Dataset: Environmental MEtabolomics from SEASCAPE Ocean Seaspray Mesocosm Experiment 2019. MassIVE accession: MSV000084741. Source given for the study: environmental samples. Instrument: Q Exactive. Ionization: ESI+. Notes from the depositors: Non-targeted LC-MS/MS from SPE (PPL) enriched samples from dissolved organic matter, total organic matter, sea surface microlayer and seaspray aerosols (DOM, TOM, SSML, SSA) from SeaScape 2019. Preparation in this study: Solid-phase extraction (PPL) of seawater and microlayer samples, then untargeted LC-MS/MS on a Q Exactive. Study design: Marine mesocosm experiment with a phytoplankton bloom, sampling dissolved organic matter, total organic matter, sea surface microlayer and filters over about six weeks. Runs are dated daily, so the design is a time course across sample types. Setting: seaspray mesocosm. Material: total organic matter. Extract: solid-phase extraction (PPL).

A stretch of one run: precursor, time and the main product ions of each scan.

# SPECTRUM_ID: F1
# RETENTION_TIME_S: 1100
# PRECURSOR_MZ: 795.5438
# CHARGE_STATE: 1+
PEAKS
206.4796:100
//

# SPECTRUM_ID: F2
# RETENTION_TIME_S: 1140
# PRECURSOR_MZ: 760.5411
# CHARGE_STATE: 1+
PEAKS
59.0487:5
73.0646:100
87.0436:14
145.0859:77
//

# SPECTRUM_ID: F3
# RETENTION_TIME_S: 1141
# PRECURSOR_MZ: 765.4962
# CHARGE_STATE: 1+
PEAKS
59.9381:67
76.1110:71
78.9646:74
98.1216:90
110.9389:86
155.9674:73
242.9968:100
256.2238:81
261.1157:78
403.7414:86
412.1285:78
513.8049:72
555.1825:81
574.0421:76
588.2635:79
613.3601:87
622.7209:82
644.4846:94
651.2175:76
675.3558:77
730.7032:81
//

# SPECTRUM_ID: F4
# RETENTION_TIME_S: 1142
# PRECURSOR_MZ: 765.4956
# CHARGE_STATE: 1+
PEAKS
185.0218:100
//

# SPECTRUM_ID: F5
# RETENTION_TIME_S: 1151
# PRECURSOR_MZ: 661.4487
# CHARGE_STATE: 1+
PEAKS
184.0737:74
236.1501:18
619.4282:100
620.4295:29
//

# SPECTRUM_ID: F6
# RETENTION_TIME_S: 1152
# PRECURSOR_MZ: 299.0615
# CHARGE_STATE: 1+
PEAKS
96.0820:35
107.0851:37
109.1012:38
128.1520:33
128.9576:38
133.1003:40
145.1013:60
157.1008:58
173.0958:72
177.0536:41
185.0949:38
197.1325:78
211.1119:62
211.1297:35
211.1480:66
225.0916:39
225.1268:61
225.1628:67
229.1211:37
239.1420:100
239.1798:88
243.0989:70
243.1372:69
253.1964:88
271.1112:58
271.1486:71
271.2068:100
281.1545:70
281.1904:95
282.1021:39
284.0819:87
284.1189:86
//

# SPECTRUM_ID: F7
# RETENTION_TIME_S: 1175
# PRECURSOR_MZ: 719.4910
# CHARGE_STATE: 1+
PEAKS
115.0872:65
184.0738:36
291.1212:37
677.4796:100
678.4821:64
//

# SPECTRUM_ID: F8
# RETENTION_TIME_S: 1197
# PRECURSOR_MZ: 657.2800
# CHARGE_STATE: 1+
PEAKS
466.2698:10
467.2739:10
468.2836:10
469.2587:5
494.2740:4
495.2528:5
496.2574:12
497.2452:32
499.2390:9
510.2400:9
511.2384:30
520.2590:7
521.2462:11
522.2648:8
523.2410:12
525.2815:10
526.3008:12
528.2802:4
540.2476:6
541.2531:14
553.2870:8
555.2695:5
568.2869:8
569.2916:18
570.2043:13
570.2950:100
597.2868:7
//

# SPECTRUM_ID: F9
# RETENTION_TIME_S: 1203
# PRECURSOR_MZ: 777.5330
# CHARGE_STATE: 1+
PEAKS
184.0734:100
471.7811:63
//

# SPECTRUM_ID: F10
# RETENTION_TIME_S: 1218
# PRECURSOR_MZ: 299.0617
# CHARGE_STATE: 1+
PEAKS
122.0712:65
145.1019:63
171.1182:58
173.0974:55
185.1316:51
211.1123:70
211.1494:83
225.1283:69
239.1440:75
239.1810:78
256.1262:82
267.1194:100
271.2082:68
274.0791:55
281.1557:53
281.1922:68
//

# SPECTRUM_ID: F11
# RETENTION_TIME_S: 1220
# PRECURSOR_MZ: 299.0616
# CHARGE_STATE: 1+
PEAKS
117.0545:69
121.0641:58
121.1010:54
145.1010:62
157.1008:60
171.1167:60
175.1126:51
185.1328:55
197.1330:84
211.1121:64
225.1647:83
239.1071:59
239.1436:59
239.1799:77
253.1960:67
256.1251:73
267.1170:70
271.1487:82
281.1549:76
281.1901:64
284.1188:100
284.1582:49
//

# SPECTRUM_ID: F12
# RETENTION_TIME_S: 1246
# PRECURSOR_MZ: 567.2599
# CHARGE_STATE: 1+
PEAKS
56.0277:2
56.0770:2
56.9731:2
76.9040:2
99.0169:2
117.0847:2
155.9861:2
162.0602:2
221.2642:2
251.2150:2
327.9239:2
385.8766:2
446.9348:2
449.2448:6
451.2249:4
452.2284:4
481.2744:12
482.2763:2
491.2584:12
492.2560:3
493.2391:8
494.2462:13
495.2481:3
501.3582:2
507.2546:8
508.2535:3
517.2392:16
518.2484:4
523.2869:20
524.2659:5
525.1871:11
525.2667:100
526.2695:19
535.3130:2
549.2684:23
550.2720:7
//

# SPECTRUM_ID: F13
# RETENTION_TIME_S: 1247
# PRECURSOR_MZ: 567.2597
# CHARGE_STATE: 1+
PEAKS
71.0855:4
89.0597:9
91.0756:2
95.0858:4
101.9243:3
102.0291:2
111.9744:3
116.1244:3
121.1021:2
133.0858:3
133.1018:3
159.1169:2
161.0964:2
178.1689:3
225.1273:2
272.1758:2
272.9069:2
321.0460:2
414.3633:2
449.2375:10
452.2256:2
468.0864:2
481.2624:9
491.2453:14
493.3707:2
494.2301:14
507.2533:6
517.2248:17
518.2379:3
523.2858:21
524.2650:6
525.1867:11
525.2651:100
526.2535:15
549.2510:29
550.2732:5
//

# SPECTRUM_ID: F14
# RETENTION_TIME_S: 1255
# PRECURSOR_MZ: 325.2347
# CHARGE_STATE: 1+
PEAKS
95.0857:15
109.1013:10
209.1165:38
223.1481:10
237.1123:17
265.1225:13
269.1541:10
293.1338:27
294.1427:27
307.2066:13
310.1365:22
325.2366:100
//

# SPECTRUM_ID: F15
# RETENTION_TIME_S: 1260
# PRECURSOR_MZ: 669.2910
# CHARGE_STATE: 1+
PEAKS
82.0437:5
93.0700:5
164.8056:5
181.0257:13
227.0473:5
272.3029:5
313.1223:15
369.1830:22
480.2904:5
509.2550:33
511.2432:8
523.2488:37
534.2859:7
551.2803:16
553.2632:12
567.2784:24
582.2112:11
582.3033:100
652.1913:4
//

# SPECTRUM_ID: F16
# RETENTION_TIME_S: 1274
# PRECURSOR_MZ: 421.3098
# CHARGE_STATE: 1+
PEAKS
55.0538:7
69.0696:28
81.0694:11
83.0853:93
93.0698:9
95.0852:14
97.1010:17
107.0854:13
109.1009:14
121.1011:15
123.1171:7
156.0325:20
157.1015:8
173.0962:27
183.1165:23
197.1325:8
199.1118:98
209.1323:9
211.1113:8
213.1275:22
223.1482:7
225.1275:17
227.1434:24
237.1274:100
239.1431:21
251.1442:11
263.1430:29
264.1504:15
265.1585:60
281.1536:54
291.1736:9
305.1890:13
319.2053:16
365.2104:27
403.2992:39
421.3142:55
//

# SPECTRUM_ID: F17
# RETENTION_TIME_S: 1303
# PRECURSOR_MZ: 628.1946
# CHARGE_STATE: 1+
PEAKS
69.0261:5
71.0752:4
95.9064:5
114.1236:5
144.1018:11
167.1367:4
180.2200:4
187.9648:5
236.1494:100
254.1842:4
271.1653:4
351.0470:5
400.3029:17
418.3167:39
428.3377:22
446.3477:85
470.8911:6
474.2533:4
479.0067:4
516.2642:9
561.0444:5
571.0203:4
610.9728:5
//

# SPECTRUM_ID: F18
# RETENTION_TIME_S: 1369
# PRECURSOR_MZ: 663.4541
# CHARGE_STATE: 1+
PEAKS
57.0691:1
251.0482:1
307.1115:2
327.0780:4
363.1727:1
383.1408:27
421.2672:2
422.2705:2
436.2833:1
439.2032:78
495.2659:100
551.3265:5
//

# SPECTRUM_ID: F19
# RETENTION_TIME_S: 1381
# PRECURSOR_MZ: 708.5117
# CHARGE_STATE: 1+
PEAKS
52.0319:1
144.1021:1
184.9758:1
187.1334:1
224.2603:1
236.1489:17
273.1251:1
285.3502:1
286.9698:1
309.7336:1
377.0453:1
383.1399:6
388.4740:1
438.8401:1
439.2032:32
454.3608:3
458.3074:1
472.3613:8
495.1762:4
495.2057:7
495.2657:100
551.3284:20
594.8286:1
607.4033:1
614.0993:1
633.3571:1
//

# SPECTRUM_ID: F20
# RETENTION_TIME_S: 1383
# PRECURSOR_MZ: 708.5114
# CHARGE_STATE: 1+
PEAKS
53.0759:1
54.9070:2
69.0695:2
81.9006:2
87.0056:2
124.8409:2
132.1144:2
134.8465:2
142.9288:2
144.1021:5
150.0009:2
179.8690:2
227.2334:2
236.1493:33
297.9628:2
327.8621:2
367.3239:2
379.1208:2
383.1398:7
419.2084:2
425.6671:2
438.9221:2
439.2036:31
440.9392:2
446.3583:3
454.3542:7
472.3641:14
474.3891:5
487.7501:2
495.2072:7
495.2660:100
551.3457:19
592.7129:2
607.4047:3
678.2474:2
//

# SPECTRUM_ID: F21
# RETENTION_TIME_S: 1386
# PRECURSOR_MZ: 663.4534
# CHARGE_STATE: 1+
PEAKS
77.9002:1
87.9577:1
231.2891:1
233.1562:1
251.0488:2
259.9795:1
302.2289:1
307.1083:1
327.0773:4
332.7376:1
383.1409:27
439.2032:74
495.2659:100
551.3299:7
556.5403:2
//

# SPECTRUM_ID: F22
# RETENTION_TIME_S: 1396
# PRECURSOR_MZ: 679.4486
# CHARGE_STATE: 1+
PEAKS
54.9873:1
57.0694:2
76.1059:1
88.0597:1
122.8792:1
123.0656:1
137.9900:1
145.0603:2
151.8948:1
185.1778:2
237.1220:2
259.7502:2
264.9726:2
307.1103:3
319.3928:2
354.6841:2
358.3677:2
361.1583:4
381.1237:8
383.1415:7
395.1395:6
437.1868:41
439.2034:17
451.2034:9
493.1902:6
493.2496:100
495.2660:26
507.2767:4
511.2738:4
511.3938:1
528.9855:2
549.2452:6
549.3122:68
605.3035:2
605.3964:8
643.5380:2
//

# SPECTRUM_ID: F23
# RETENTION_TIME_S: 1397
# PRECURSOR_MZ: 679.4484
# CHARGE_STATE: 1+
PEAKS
57.0697:2
68.0748:1
84.0869:1
101.0439:2
104.9224:1
108.9013:1
146.1549:2
153.9957:1
172.8842:1
233.0413:1
307.1122:2
327.0831:3
339.0788:1
343.1496:2
363.1773:2
381.1252:8
383.1402:21
395.1399:6
399.1416:2
437.1380:3
437.1873:41
439.1539:2
439.2028:32
451.2022:7
455.1998:10
493.1927:10
493.2641:100
495.2792:22
507.2786:4
511.2609:18
549.2471:6
549.3315:56
564.6077:1
601.6783:1
605.3978:6
620.3389:1
//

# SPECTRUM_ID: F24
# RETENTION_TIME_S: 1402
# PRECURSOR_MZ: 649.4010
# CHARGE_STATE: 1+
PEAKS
100.9027:2
136.8755:2
137.1425:1
175.1113:20
251.0461:12
275.0480:5
307.1090:45
324.2158:2
324.2737:2
331.1089:58
363.1715:58
383.1442:5
387.1715:100
425.1508:8
439.2026:17
440.4619:1
445.4463:3
456.4791:2
481.2133:26
495.2654:25
506.0931:1
537.2755:38
593.3572:3
613.4465:2
//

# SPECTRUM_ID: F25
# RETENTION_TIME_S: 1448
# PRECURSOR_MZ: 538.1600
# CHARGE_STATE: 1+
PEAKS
73.0473:2
91.0572:30
92.0612:3
93.0538:4
114.0737:3
149.0449:16
150.0459:2
151.0413:4
167.0554:53
168.0555:9
169.0522:15
223.0633:6
225.0431:6
225.0616:2
226.0427:3
227.0387:4
239.0948:12
240.0960:4
241.0916:7
281.0497:6
282.0517:3
283.0279:2
283.0509:5
285.0275:4
299.0618:81
300.0622:40
301.0592:100
344.9750:13
345.9762:8
346.9742:31
359.0283:5
360.0280:4
361.0263:14
362.9894:1
364.9861:2
417.0341:6
//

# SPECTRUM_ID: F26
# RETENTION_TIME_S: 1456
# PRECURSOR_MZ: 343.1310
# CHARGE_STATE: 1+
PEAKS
59.0597:4
60.9951:4
128.0146:4
154.9349:5
185.0209:5
227.0525:8
231.1585:5
241.2529:4
255.0863:5
281.1037:6
343.1338:100
//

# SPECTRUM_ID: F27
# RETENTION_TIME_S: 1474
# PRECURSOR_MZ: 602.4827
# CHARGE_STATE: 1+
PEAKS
91.9865:3
126.0218:3
143.9055:3
185.0236:4
198.0569:3
205.7591:3
286.9727:4
288.7954:3
348.2517:41
361.0984:4
362.2663:100
517.2166:3
576.1395:4
578.4071:4
//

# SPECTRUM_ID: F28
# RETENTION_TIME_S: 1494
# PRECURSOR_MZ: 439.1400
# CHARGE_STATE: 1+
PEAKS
118.9669:7
141.9959:6
192.0109:7
193.0314:14
195.0106:21
196.0188:7
207.0479:15
209.0269:14
213.0218:10
219.0472:13
219.0674:14
220.0552:45
221.0629:100
232.0755:14
233.0630:36
234.0707:98
235.0788:33
237.0577:16
247.0776:7
248.0865:31
249.0953:9
275.1103:18
276.1174:19
288.9866:9
292.9782:8
299.0037:8
301.0195:17
313.0192:25
314.0289:7
317.0152:7
327.0350:9
336.1623:13
355.0663:12
411.1152:21
416.1198:13
434.1302:41
//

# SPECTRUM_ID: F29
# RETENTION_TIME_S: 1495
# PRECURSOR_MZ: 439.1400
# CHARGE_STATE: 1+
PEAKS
192.0120:6
193.0307:10
195.0110:20
196.0199:6
207.0471:12
209.0264:10
219.0482:11
219.0684:12
220.0553:38
221.0629:91
232.0749:16
233.0630:30
233.0817:6
234.0707:100
235.0786:33
237.0580:13
247.0784:7
248.0864:22
249.0957:6
275.1096:15
276.1176:20
288.9838:9
292.9777:9
299.0066:7
301.0202:13
313.0203:24
314.0308:7
315.0383:7
317.0149:8
327.0381:7
328.0491:6
336.1618:9
355.0714:5
411.1149:21
416.1205:7
434.1303:38
//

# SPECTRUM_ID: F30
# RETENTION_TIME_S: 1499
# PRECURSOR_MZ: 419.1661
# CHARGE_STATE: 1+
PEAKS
63.9383:3
79.1078:4
105.9150:4
118.0958:4
121.0340:4
192.1035:3
337.1159:4
373.1447:7
375.9132:6
391.1458:100
409.1560:65
414.1685:13
//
